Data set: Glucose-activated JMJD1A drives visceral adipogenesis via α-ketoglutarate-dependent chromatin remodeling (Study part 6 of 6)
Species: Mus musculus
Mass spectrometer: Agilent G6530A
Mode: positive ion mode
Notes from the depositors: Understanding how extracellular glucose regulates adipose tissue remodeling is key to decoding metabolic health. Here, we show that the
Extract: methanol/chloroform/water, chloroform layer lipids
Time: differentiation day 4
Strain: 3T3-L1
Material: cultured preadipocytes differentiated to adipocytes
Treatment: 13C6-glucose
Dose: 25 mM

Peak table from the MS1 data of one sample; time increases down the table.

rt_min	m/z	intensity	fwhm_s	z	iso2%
19.77	114.110	7.8e2	18	-	-
19.77	101.070	2.9e2	13	-	-
19.80	153.092	2.8e2	5	-	-
19.81	127.080	3.3e2	3	-	-
19.81	347.242	3.2e2	18	-	-
19.81	311.313	2.8e2	10	-	-
19.82	209.201	7.0e2	39	1	-
19.83	253.210	3.2e2	11	-	-
19.84	139.119	3.2e2	8	-	-
19.84	124.090	3.0e2	5	-	-
19.86	760.826	6.9e2	11	1	23
19.87	252.188	7.8e2	20	-	-
19.87	175.160	2.8e2	5	-	-
19.88	283.264	4.1e2	11	-	-
19.89	280.163	5.3e2	5	-	-
19.90	415.299	2.9e2	6	-	-
19.91	237.179	3.6e2	7	-	-
19.92	209.198	5.3e2	4	-	-
